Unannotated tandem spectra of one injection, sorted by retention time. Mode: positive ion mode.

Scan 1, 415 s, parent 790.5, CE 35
Top (70-100%): m/z 772.4
Low (0-10%): m/z 754.7

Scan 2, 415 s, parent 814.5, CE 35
Top (70-100%): m/z 634.3
Mid (10-30%): m/z 574.4
Low (0-10%): m/z 557.4 605.4 754.5

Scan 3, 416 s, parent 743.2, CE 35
Top (70-100%): m/z 303.1
Mid (10-30%): m/z 465.1 597.0 611.1
Low (0-10%): m/z 435.2 448.9 610.4

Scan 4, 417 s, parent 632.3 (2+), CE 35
Top (70-100%): m/z 790.3
High (30-70%): m/z 610.5 772.5
Mid (10-30%): m/z 295.3 455.9 470.5 526.4 587.3 613.5 614.5 623.8 754.7
Low (0-10%): m/z 324.9 341.6 456.9 497.4 550.6 551.9 588.5 592.5 695.3 862.5

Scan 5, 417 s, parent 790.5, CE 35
Top (70-100%): m/z 772.5
Mid (10-30%): m/z 771.9
Low (0-10%): m/z 754.6

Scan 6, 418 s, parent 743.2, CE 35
Top (70-100%): m/z 303.1 304.2
High (30-70%): m/z 612.0
Mid (10-30%): m/z 466.0 581.5 597.5 598.2 726.3
Low (0-10%): m/z 258.3 435.5 448.8 450.1 465.2 507.2 508.0 580.3 582.4 611.0 687.9 722.7 725.2 736.7

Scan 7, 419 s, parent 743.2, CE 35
Top (70-100%): m/z 303.0
Mid (10-30%): m/z 465.0 597.0 611.0 724.6
Low (0-10%): m/z 435.2 448.9 580.6 610.4 725.3

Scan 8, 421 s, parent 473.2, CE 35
Top (70-100%): m/z 225.1
High (30-70%): m/z 455.2
Mid (10-30%): m/z 207.1
Low (0-10%): m/z 189.2 311.2 415.1 437.1 454.5 456.2

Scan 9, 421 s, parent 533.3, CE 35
Top (70-100%): m/z 209.1 371.0
High (30-70%): m/z 515.1
Mid (10-30%): m/z 285.1 370.3
Low (0-10%): m/z 191.2 329.4 353.0 393.7 412.3 452.0 453.1 457.5 461.3 472.9 479.1 489.3 497.7 516.0 523.1 524.1

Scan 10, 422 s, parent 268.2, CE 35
Top (70-100%): m/z 250.2

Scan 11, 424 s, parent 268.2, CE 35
Top (70-100%): m/z 250.2

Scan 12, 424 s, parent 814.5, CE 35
Top (70-100%): m/z 634.4
Mid (10-30%): m/z 574.4 754.5
Low (0-10%): m/z 605.3 753.6

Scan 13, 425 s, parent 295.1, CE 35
Top (70-100%): m/z 258.9
High (30-70%): m/z 115.1 240.9
Mid (10-30%): m/z 127.0 145.0 163.0 240.0 277.1
Low (0-10%): m/z 96.9 133.0 217.1 223.0 276.4

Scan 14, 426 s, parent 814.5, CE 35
Top (70-100%): m/z 634.4
Mid (10-30%): m/z 574.4 754.4
Low (0-10%): m/z 605.3

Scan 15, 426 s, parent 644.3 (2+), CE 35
Top (70-100%): m/z 814.1
Mid (10-30%): m/z 295.0 626.5 652.2
Low (0-10%): m/z 325.0 395.3 456.8 472.1 515.4 523.2 554.9 563.8 599.9 608.1 615.2 625.8 635.6 707.6 812.4 814.8 978.6 1266.9

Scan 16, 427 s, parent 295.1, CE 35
Top (70-100%): m/z 259.1
High (30-70%): m/z 115.0 240.9
Mid (10-30%): m/z 97.1 127.0 145.0 163.0 223.0 258.3 277.0
Low (0-10%): m/z 133.0 216.8 239.7

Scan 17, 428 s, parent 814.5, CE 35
Top (70-100%): m/z 634.5 753.4 754.5
Mid (10-30%): m/z 574.5
Low (0-10%): m/z 412.4 430.4 573.7 591.5 592.6 605.4 633.6 651.5 652.5

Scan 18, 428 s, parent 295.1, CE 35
Top (70-100%): m/z 258.9
High (30-70%): m/z 115.0 240.9
Mid (10-30%): m/z 97.1 127.0 145.1 162.9 222.9 239.9 258.2 277.0
Low (0-10%): m/z 133.0 216.8

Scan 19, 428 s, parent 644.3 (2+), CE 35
Top (70-100%): m/z 813.4
High (30-70%): m/z 812.3
Mid (10-30%): m/z 295.0 651.4 814.5
Low (0-10%): m/z 295.9 325.1 382.2 436.4 456.5 457.1 603.8 614.9 625.5 626.3 632.1 650.4 652.5 752.9 1268.3

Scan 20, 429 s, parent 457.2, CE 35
Top (70-100%): m/z 294.9
High (30-70%): m/z 324.9
Mid (10-30%): m/z 439.2
Low (0-10%): m/z 163.0 209.3 241.0 258.9 438.4

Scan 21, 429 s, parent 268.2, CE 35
Top (70-100%): m/z 250.2

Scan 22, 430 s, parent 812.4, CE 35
Top (70-100%): m/z 752.4
Low (0-10%): m/z 572.4 590.5 632.4 650.4

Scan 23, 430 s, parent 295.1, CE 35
Top (70-100%): m/z 258.9
High (30-70%): m/z 115.0 240.9
Mid (10-30%): m/z 97.1 127.0 145.0 163.0 277.0
Low (0-10%): m/z 133.0 217.1 222.9 239.2 239.9

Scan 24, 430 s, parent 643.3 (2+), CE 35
Top (70-100%): m/z 812.4
Mid (10-30%): m/z 294.9 625.3 650.5
Low (0-10%): m/z 324.9 456.9 511.2 611.4 615.5 634.7

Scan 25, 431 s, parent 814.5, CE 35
Top (70-100%): m/z 754.4
Low (0-10%): m/z 574.5 592.5 634.5

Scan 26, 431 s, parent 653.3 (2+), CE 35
Top (70-100%): m/z 592.5
Mid (10-30%): m/z 593.4
Low (0-10%): m/z 412.4 430.5 472.4

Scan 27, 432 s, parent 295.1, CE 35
Top (70-100%): m/z 259.0
High (30-70%): m/z 115.0 240.7
Mid (10-30%): m/z 97.1 127.0 145.0 162.9 223.0 258.3 276.9
Low (0-10%): m/z 132.9 216.9 239.5

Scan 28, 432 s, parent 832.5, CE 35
Top (70-100%): m/z 814.4

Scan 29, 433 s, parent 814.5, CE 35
Top (70-100%): m/z 754.4
Low (0-10%): m/z 574.4 592.5 634.4 652.4

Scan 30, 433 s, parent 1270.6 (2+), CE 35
Top (70-100%): m/z 1210.6
Low (0-10%): m/z 592.5 754.5 1030.6 1048.6

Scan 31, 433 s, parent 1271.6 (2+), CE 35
Top (70-100%): m/z 1210.6 1211.5
Low (0-10%): m/z 592.5 754.5 1030.5 1031.7 1048.6 1049.6 1090.5 1108.5

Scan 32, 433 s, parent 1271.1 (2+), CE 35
Top (70-100%): m/z 1210.6
Low (0-10%): m/z 592.5 754.5 1030.5 1048.5 1090.6 1108.5

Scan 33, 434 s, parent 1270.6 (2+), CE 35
Top (70-100%): m/z 1210.6
Low (0-10%): m/z 592.4 754.4 1030.6 1048.6 1090.6

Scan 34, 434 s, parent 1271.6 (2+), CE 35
Top (70-100%): m/z 1210.6 1211.6
Low (0-10%): m/z 592.4 754.4 1030.5 1031.6 1048.6 1049.6 1090.5

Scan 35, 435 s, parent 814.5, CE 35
Top (70-100%): m/z 754.5
Low (0-10%): m/z 574.5 592.5 634.4 652.4

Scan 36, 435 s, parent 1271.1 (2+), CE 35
Top (70-100%): m/z 1210.5
Low (0-10%): m/z 592.5 754.5 1030.6 1048.5 1090.5 1108.6

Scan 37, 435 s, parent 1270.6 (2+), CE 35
Top (70-100%): m/z 1210.5
Low (0-10%): m/z 592.5 1030.6 1048.5 1108.5

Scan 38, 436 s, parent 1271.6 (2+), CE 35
Top (70-100%): m/z 1210.6 1211.6
Low (0-10%): m/z 592.5 754.5 1030.5 1048.6 1049.6 1090.5 1108.5

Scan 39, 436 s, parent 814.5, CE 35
Top (70-100%): m/z 754.5
Low (0-10%): m/z 574.4 592.5 634.4

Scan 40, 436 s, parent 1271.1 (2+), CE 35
Top (70-100%): m/z 1210.5
Low (0-10%): m/z 592.4 1030.6 1048.5 1090.5 1108.5

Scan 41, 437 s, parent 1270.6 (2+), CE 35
Top (70-100%): m/z 1210.6
Low (0-10%): m/z 1030.5 1048.5 1090.5

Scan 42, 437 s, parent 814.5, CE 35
Top (70-100%): m/z 754.5
Low (0-10%): m/z 574.5 592.5 634.5 652.5

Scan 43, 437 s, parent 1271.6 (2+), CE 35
Top (70-100%): m/z 1210.6 1211.6
Low (0-10%): m/z 592.4 754.5 1030.6 1031.6 1048.6 1049.7 1090.5 1108.5

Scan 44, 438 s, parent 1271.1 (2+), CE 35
Top (70-100%): m/z 1210.6
Low (0-10%): m/z 592.5 1030.5 1048.6 1090.5 1108.6

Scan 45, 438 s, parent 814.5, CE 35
Top (70-100%): m/z 754.5
Low (0-10%): m/z 574.5 592.4 634.3

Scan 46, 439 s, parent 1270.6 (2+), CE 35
Top (70-100%): m/z 1210.6
Low (0-10%): m/z 592.4 754.6 1030.7 1048.6 1108.6

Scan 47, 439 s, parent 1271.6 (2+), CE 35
Top (70-100%): m/z 1210.6 1211.5
Low (0-10%): m/z 592.5 754.6 1030.5 1031.6 1048.6 1049.6 1090.5 1108.6 1210.0

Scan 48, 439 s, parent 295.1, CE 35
Top (70-100%): m/z 259.0
High (30-70%): m/z 115.0 240.8
Mid (10-30%): m/z 97.0 126.9 145.0 162.9 223.0 258.3
Low (0-10%): m/z 133.0 217.0 239.7 276.9

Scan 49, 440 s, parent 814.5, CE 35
Top (70-100%): m/z 754.5
Low (0-10%): m/z 574.4 592.5 634.3

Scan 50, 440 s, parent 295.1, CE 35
Top (70-100%): m/z 258.9
High (30-70%): m/z 115.1 240.7
Mid (10-30%): m/z 97.0 127.0 145.0 163.1 223.0
Low (0-10%): m/z 133.0 217.1 277.0

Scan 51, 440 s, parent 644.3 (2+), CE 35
Top (70-100%): m/z 814.3
Mid (10-30%): m/z 626.1 652.4
Low (0-10%): m/z 258.5 295.2 303.2 325.2 456.8 479.8 497.2 500.0 563.4 590.2 592.5 600.5 603.0 608.1 612.5 622.7 954.4

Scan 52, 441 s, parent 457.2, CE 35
Top (70-100%): m/z 294.9
High (30-70%): m/z 325.1
Low (0-10%): m/z 163.0 241.0 259.0 324.4 413.3 439.2

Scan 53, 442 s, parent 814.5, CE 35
Top (70-100%): m/z 754.5
Low (0-10%): m/z 574.5 592.4 634.4 652.5

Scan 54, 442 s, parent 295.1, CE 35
Top (70-100%): m/z 258.8
High (30-70%): m/z 115.0 240.8
Mid (10-30%): m/z 97.1 127.0 145.1 163.0 222.9 277.1
Low (0-10%): m/z 132.9 216.9

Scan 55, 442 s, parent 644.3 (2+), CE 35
Top (70-100%): m/z 814.6
High (30-70%): m/z 626.5
Mid (10-30%): m/z 563.4 627.4 781.5
Low (0-10%): m/z 295.1 382.4 431.3 443.5 444.4 456.4 460.4 475.3 500.6 522.9 545.0 579.8 600.2 609.3 625.5 652.5 754.7

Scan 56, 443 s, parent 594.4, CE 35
Top (70-100%): m/z 576.5
Low (0-10%): m/z 577.4

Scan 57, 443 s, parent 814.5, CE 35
Top (70-100%): m/z 754.4
Low (0-10%): m/z 574.5 592.5 634.5

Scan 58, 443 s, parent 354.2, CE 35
Top (70-100%): m/z 318.9
Mid (10-30%): m/z 231.1 249.1 301.0 318.3
Low (0-10%): m/z 105.0 127.1 230.5 233.2 248.5

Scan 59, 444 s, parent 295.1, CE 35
Top (70-100%): m/z 259.0
High (30-70%): m/z 115.0 240.7
Mid (10-30%): m/z 97.0 126.9 145.0 162.9 222.9 258.3 276.9
Low (0-10%): m/z 132.9 217.0 239.0

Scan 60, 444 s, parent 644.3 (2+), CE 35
Top (70-100%): m/z 814.4
Mid (10-30%): m/z 294.8 607.4 652.4
Low (0-10%): m/z 324.8 395.3 456.9 491.2 492.7 494.2 536.3 539.6 552.8 579.9 612.5 625.4 626.3 634.9 754.2
